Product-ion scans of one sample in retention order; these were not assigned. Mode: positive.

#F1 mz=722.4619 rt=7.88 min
{"peak_mz": [117.0961, 157.1082, 175.1348, 313.2030, 331.2162, 377.1844, 389.2510, 435.2196, 667.3856, 722.4625], "y": [67, 20, 51, 26, 18, 19, 18, 17, 23, 1000]}

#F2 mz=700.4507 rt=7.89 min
{"peak_mz": [117.0940, 131.0740, 157.1065, 175.1352, 186.1303, 215.1482, 233.1769, 507.2889, 640.0826, 700.4467], "y": [54, 31, 36, 33, 24, 18, 20, 15, 17, 1000]}

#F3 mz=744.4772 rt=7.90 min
{"peak_mz": [103.0428, 115.0782, 117.0940, 175.1366, 331.2131, 363.1640, 447.2937, 712.4243, 715.4790, 744.4733], "y": [30, 31, 73, 62, 29, 40, 30, 28, 25, 1000]}

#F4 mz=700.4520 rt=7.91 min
{"peak_mz": [117.0945, 131.0739, 157.1245, 175.1369, 233.1772, 389.2510, 507.2798, 671.9427, 681.4098, 700.4501], "y": [51, 18, 20, 35, 23, 16, 18, 16, 18, 1000]}

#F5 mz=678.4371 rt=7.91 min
{"peak_mz": [103.0444, 117.0952, 131.0729, 163.1006, 175.1364, 186.1292, 637.3853, 642.4244, 649.4390, 678.4372], "y": [16, 69, 21, 16, 17, 28, 19, 18, 26, 1000]}

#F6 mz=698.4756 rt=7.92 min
{"peak_mz": [117.0943, 175.1381, 186.1263, 233.1786, 429.2820, 447.2928, 565.3157, 681.4086, 694.9612, 695.4590], "y": [1000, 364, 191, 228, 172, 161, 217, 197, 170, 162]}

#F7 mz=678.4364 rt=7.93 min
{"peak_mz": [117.0952, 157.1079, 175.1370, 313.2028, 389.2557, 405.2118, 463.2567, 521.2939, 649.4340, 678.4382], "y": [63, 24, 40, 24, 22, 23, 20, 22, 20, 1000]}

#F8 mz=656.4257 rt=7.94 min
{"peak_mz": [99.0845, 117.0951, 131.0731, 175.1347, 233.1777, 419.2287, 477.2714, 535.3099, 627.4211, 656.4243], "y": [15, 39, 16, 43, 18, 19, 20, 23, 15, 1000]}

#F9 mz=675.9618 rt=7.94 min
{"peak_mz": [89.0644, 117.0951, 131.0722, 133.0894, 175.1360, 405.2104, 637.3829, 649.9402, 672.4642, 672.9520], "y": [383, 664, 321, 428, 1000, 355, 343, 385, 385, 375]}

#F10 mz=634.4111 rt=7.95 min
{"peak_mz": [117.0948, 157.1080, 175.1367, 233.1790, 313.2099, 375.2030, 605.4102, 605.9080, 631.4631, 634.4099], "y": [39, 27, 24, 24, 16, 18, 28, 29, 17, 1000]}

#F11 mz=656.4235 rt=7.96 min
{"peak_mz": [117.0941, 157.1056, 175.1369, 313.1998, 419.2244, 535.3032, 593.3484, 627.4244, 651.3923, 656.4229], "y": [60, 17, 21, 23, 32, 17, 18, 22, 16, 1000]}

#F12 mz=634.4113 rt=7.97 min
{"peak_mz": [117.0956, 175.1364, 233.1780, 331.2106, 433.2426, 491.2816, 605.4074, 605.9120, 608.3718, 634.4091], "y": [47, 24, 17, 15, 18, 17, 31, 17, 18, 1000]}

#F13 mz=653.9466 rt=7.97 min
{"peak_mz": [103.0425, 117.0943, 175.1363, 186.1277, 233.1775, 313.2066, 419.2256, 535.3067, 627.9291, 650.4243], "y": [762, 1000, 866, 703, 795, 587, 550, 595, 658, 777]}

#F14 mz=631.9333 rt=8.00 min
{"peak_mz": [103.0432, 108.0900, 117.0938, 175.1380, 375.1989, 433.2425, 549.3286, 605.4070, 607.3769, 628.9210], "y": [770, 589, 1000, 690, 624, 683, 645, 693, 564, 645]}

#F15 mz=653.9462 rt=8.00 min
{"peak_mz": [117.0946, 175.1360, 233.1789, 419.2236, 447.2921, 477.2740, 591.7259, 627.9236, 650.4225, 651.4010], "y": [674, 547, 399, 419, 436, 678, 413, 426, 594, 1000]}

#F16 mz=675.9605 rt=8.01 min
{"peak_mz": [103.0419, 117.0947, 147.0701, 175.1362, 233.1789, 313.1987, 347.1685, 649.4326, 672.4587, 672.9536], "y": [449, 763, 390, 780, 366, 275, 310, 526, 822, 1000]}

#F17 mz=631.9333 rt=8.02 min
{"peak_mz": [99.0837, 117.0955, 133.0898, 161.0855, 175.1352, 433.2431, 491.2906, 605.4091, 605.9128, 628.4205], "y": [452, 1000, 477, 464, 819, 664, 470, 455, 636, 580]}

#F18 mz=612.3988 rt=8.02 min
{"peak_mz": [99.0876, 117.0956, 175.1362, 331.1715, 552.0438, 563.3659, 583.3945, 583.8962, 610.7005, 612.3983], "y": [21, 48, 30, 20, 26, 18, 45, 33, 17, 1000]}

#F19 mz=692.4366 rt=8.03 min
{"peak_mz": [103.0779, 115.0766, 117.0938, 131.0734, 656.4242, 656.9273, 689.4286, 689.9291, 690.4315, 692.4312], "y": [66, 91, 89, 197, 199, 130, 129, 159, 156, 1000]}

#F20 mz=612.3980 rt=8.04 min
{"peak_mz": [117.0942, 175.1385, 331.1737, 389.2173, 389.2533, 447.2571, 505.2939, 583.3956, 583.8990, 612.3981], "y": [49, 45, 20, 23, 21, 17, 19, 63, 35, 1000]}

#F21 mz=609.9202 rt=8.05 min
{"peak_mz": [117.0940, 175.1389, 233.1753, 389.2141, 389.2539, 447.2598, 563.3481, 574.3939, 583.3975, 583.8905], "y": [1000, 458, 378, 460, 601, 504, 323, 293, 889, 622]}

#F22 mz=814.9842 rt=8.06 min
{"peak_mz": [117.0946, 424.1605, 482.2055, 729.0004, 803.9943, 804.4982, 805.0019, 811.5357, 811.9830, 814.9914], "y": [116, 121, 132, 134, 638, 531, 350, 158, 130, 1000]}

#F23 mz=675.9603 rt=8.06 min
{"peak_mz": [117.0930, 131.0739, 175.1328, 233.1793, 255.1618, 463.2565, 672.4449, 673.4280], "y": [1000, 604, 547, 615, 553, 425, 670, 732]}

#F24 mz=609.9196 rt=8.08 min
{"peak_mz": [117.0945, 175.1372, 313.2014, 326.2149, 389.2145, 447.2658, 505.3021, 545.3714, 583.3906, 583.9001], "y": [873, 585, 606, 542, 582, 646, 596, 546, 890, 1000]}

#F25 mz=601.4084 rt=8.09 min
{"peak_mz": [117.0960, 175.1363, 294.1151, 319.1942, 325.2143, 337.2082, 338.2101, 355.2186, 447.2527, 505.3005], "y": [65, 57, 56, 163, 179, 1000, 142, 128, 63, 46]}

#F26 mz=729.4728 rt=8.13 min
{"peak_mz": [103.0429, 117.0946, 131.0758, 157.1078, 157.1272, 175.1354, 389.2556, 507.2791, 623.3629, 729.4711], "y": [23, 58, 24, 20, 20, 41, 38, 27, 25, 1000]}

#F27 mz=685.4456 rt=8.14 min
{"peak_mz": [103.0418, 117.0938, 175.1361, 233.1763, 361.1829, 419.2308, 477.2669, 649.4277, 656.4454, 685.4435], "y": [16, 36, 38, 24, 16, 17, 21, 24, 18, 1000]}

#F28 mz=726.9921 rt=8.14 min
{"peak_mz": [103.0445, 117.0951, 157.1051, 175.1378, 233.1764, 449.2300, 565.3224, 681.4067, 723.4873, 723.9806], "y": [312, 961, 474, 854, 433, 297, 299, 300, 1000, 418]}

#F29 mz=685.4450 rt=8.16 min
{"peak_mz": [99.0859, 117.0946, 157.1055, 175.1349, 233.1775, 389.2496, 477.2680, 593.3513, 651.3881, 685.4433], "y": [22, 49, 22, 30, 24, 21, 27, 28, 27, 1000]}

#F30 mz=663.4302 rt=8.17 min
{"peak_mz": [117.0943, 175.1359, 313.2047, 375.1989, 433.2413, 447.2840, 491.2883, 607.3664, 634.4249, 663.4303], "y": [37, 21, 17, 24, 21, 17, 20, 22, 25, 1000]}

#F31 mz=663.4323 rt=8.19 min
{"peak_mz": [103.0419, 117.0961, 157.1266, 175.1379, 313.2016, 491.2860, 549.3212, 634.4294, 661.4702, 663.4302], "y": [26, 44, 24, 27, 20, 21, 19, 24, 19, 1000]}

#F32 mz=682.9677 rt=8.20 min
{"peak_mz": [117.0945, 157.1249, 175.1385, 233.1741, 361.1851, 389.2468, 477.2726, 535.3040, 679.4529, 679.9656], "y": [382, 354, 315, 349, 321, 323, 379, 272, 1000, 265]}

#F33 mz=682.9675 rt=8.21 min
{"peak_mz": [117.0946, 131.0740, 175.1380, 389.2555, 477.2680, 651.3953, 656.4482, 679.4553, 679.9569, 680.4666], "y": [621, 430, 436, 352, 336, 487, 349, 1000, 557, 581]}

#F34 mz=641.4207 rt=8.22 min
{"peak_mz": [117.0571, 117.0958, 175.1363, 389.2126, 389.2520, 447.2558, 505.3379, 581.7115, 612.4193, 641.4194], "y": [26, 47, 26, 41, 42, 32, 27, 36, 34, 1000]}

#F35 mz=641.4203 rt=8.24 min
{"peak_mz": [117.0593, 117.0944, 175.1355, 389.2177, 389.2543, 447.2666, 563.3440, 612.4117, 612.9158, 641.4193], "y": [23, 51, 23, 17, 36, 22, 21, 37, 20, 1000]}

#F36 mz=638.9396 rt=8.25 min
{"peak_mz": [99.0852, 117.0933, 175.1372, 389.2152, 389.2557, 447.2594, 505.3001, 612.4199, 612.9210, 635.7317], "y": [729, 1000, 773, 737, 603, 624, 595, 846, 773, 627]}

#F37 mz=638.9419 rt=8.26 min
{"peak_mz": [117.0617, 117.0952, 175.1364, 233.1781, 389.2196, 447.2606, 612.4137, 612.9213, 635.3997, 636.3816], "y": [446, 667, 854, 464, 499, 673, 578, 1000, 459, 419]}

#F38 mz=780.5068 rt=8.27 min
{"peak_mz": [117.0950, 157.1067, 157.1270, 175.1378, 186.1292, 233.1796, 313.1983, 725.4274, 778.8655, 780.5066], "y": [64, 28, 30, 79, 37, 53, 31, 44, 59, 1000]}

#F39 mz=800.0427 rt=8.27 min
{"peak_mz": [87.0483, 117.0959, 175.1382, 186.1263, 233.1794, 389.2510, 595.3274, 796.0266, 796.5391, 797.0333], "y": [347, 1000, 846, 489, 378, 302, 343, 758, 709, 308]}

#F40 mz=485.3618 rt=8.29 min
{"peak_mz": [483.3782, 485.3634], "y": [167, 1000]}

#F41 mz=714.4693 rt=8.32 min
{"peak_mz": [117.0943, 175.1363, 233.1800, 313.2073, 419.2256, 447.2924, 477.2677, 651.3847, 709.4356, 714.4650], "y": [81, 46, 34, 23, 33, 25, 27, 22, 27, 1000]}

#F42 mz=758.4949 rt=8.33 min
{"peak_mz": [117.0958, 157.1059, 157.1241, 175.1375, 186.1280, 215.1472, 389.2537, 505.3322, 739.4482, 758.4937], "y": [103, 48, 39, 78, 42, 35, 42, 33, 35, 1000]}

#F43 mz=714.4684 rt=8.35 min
{"peak_mz": [117.0952, 147.0703, 175.1377, 186.1275, 233.1792, 389.2534, 477.2724, 535.3142, 651.3890, 714.4672], "y": [66, 31, 40, 22, 26, 29, 23, 21, 25, 1000]}

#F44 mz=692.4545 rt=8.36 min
{"peak_mz": [103.0420, 117.0955, 175.1383, 233.1786, 375.1965, 389.2525, 491.2824, 663.4580, 665.4077, 692.4540], "y": [20, 48, 37, 19, 19, 22, 20, 20, 18, 1000]}

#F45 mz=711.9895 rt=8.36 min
{"peak_mz": [99.0845, 103.0439, 117.0964, 157.1244, 175.1364, 233.1789, 535.3055, 651.3971, 708.9797, 709.4453], "y": [601, 583, 936, 524, 1000, 638, 552, 703, 567, 767]}

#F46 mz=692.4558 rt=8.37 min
{"peak_mz": [103.0440, 117.0945, 157.1210, 175.1366, 233.1796, 375.2012, 389.2517, 447.2948, 663.4509, 692.4525], "y": [28, 52, 21, 33, 23, 20, 20, 23, 34, 1000]}

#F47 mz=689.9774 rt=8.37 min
{"peak_mz": [117.0946, 175.1372, 233.1783, 375.2020, 389.2546, 433.2420, 549.3265, 630.4235, 663.9495, 686.4655], "y": [870, 1000, 459, 316, 475, 317, 413, 354, 328, 303]}

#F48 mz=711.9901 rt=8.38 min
{"peak_mz": [117.0966, 157.1072, 175.1370, 233.1835, 708.4724, 708.7907, 708.9787, 709.1272, 709.4470, 710.4318], "y": [701, 795, 761, 364, 1000, 590, 374, 493, 652, 390]}

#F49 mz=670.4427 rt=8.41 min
{"peak_mz": [99.0839, 117.0958, 157.1055, 175.1402, 389.2459, 447.2586, 505.3311, 563.3435, 641.4377, 670.4384], "y": [38, 83, 34, 36, 52, 32, 30, 36, 32, 1000]}

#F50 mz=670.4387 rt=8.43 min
{"peak_mz": [117.0958, 175.1362, 186.1259, 233.1757, 313.2016, 505.2990, 563.3781, 641.4395, 641.9357, 670.4380], "y": [49, 39, 21, 23, 26, 22, 25, 29, 37, 1000]}

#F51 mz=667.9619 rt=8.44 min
{"peak_mz": [117.0946, 157.1105, 175.1361, 389.2146, 389.2517, 447.2957, 621.3924, 641.4383, 665.0951, 665.4377], "y": [1000, 487, 823, 435, 427, 472, 556, 795, 903, 561]}

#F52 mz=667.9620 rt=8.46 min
{"peak_mz": [117.0945, 175.1360, 389.2142, 389.2544, 505.3007, 641.4363, 664.7684, 665.1004, 665.4341, 665.7700], "y": [497, 526, 319, 375, 417, 378, 682, 1000, 615, 361]}

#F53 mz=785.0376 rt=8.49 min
{"peak_mz": [87.0488, 115.0798, 117.0945, 157.1268, 158.0801, 175.1371, 447.2972, 739.4510, 781.5260, 782.0270], "y": [412, 493, 1000, 490, 463, 896, 495, 426, 767, 420]}

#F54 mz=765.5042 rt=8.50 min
{"peak_mz": [99.0852, 115.0793, 117.0936, 175.1382, 186.1264, 447.2924, 637.3772, 695.4227, 753.4669, 765.5017], "y": [44, 41, 78, 89, 48, 45, 36, 48, 40, 1000]}

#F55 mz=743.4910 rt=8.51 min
{"peak_mz": [117.0949, 157.1064, 175.1367, 186.1253, 233.1808, 389.2538, 447.2951, 651.3885, 709.4419, 743.4863], "y": [79, 32, 60, 30, 42, 53, 44, 26, 30, 1000]}

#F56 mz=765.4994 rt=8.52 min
{"peak_mz": [115.0799, 117.0953, 175.1356, 233.1778, 331.2108, 405.2126, 505.3391, 695.4147, 737.5033, 765.4998], "y": [40, 106, 68, 56, 41, 49, 40, 39, 37, 1000]}

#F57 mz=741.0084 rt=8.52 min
{"peak_mz": [115.0788, 117.0950, 157.1052, 157.1254, 175.1361, 186.1291, 389.2483, 447.2941, 651.3942, 737.4932], "y": [305, 1000, 390, 389, 784, 313, 407, 456, 328, 309]}

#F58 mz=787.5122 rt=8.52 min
{"peak_mz": [99.0850, 117.0946, 175.1366, 186.1284, 216.1202, 233.1779, 389.2572, 447.2947, 623.3606, 787.5140], "y": [53, 142, 111, 59, 38, 57, 56, 44, 49, 1000]}

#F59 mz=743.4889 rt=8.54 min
{"peak_mz": [117.0947, 157.1074, 175.1360, 186.1272, 389.2563, 419.2305, 505.3433, 593.3499, 651.3972, 743.4887], "y": [70, 43, 61, 35, 51, 29, 28, 28, 34, 1000]}

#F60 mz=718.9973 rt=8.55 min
{"peak_mz": [99.0852, 103.0424, 115.0792, 117.0949, 157.1266, 175.1362, 233.1785, 447.2923, 491.2859, 607.3641], "y": [417, 421, 369, 835, 461, 1000, 362, 454, 354, 346]}

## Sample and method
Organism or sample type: Mus musculus
Mass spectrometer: impact
Material: feces
Method: LC-MS C18 positive ESI, maXis Impact
Time: day 21 post-infection
Treatment: Trypanosoma cruzi infection (CL+Luc)
Latitude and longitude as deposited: 32.84 N, 117.26 W
Infection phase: post
Health: Chagas disease (infected)
Extract: 50% methanol
Keywords: Chagas, fecal, Trypanosoma cruzi
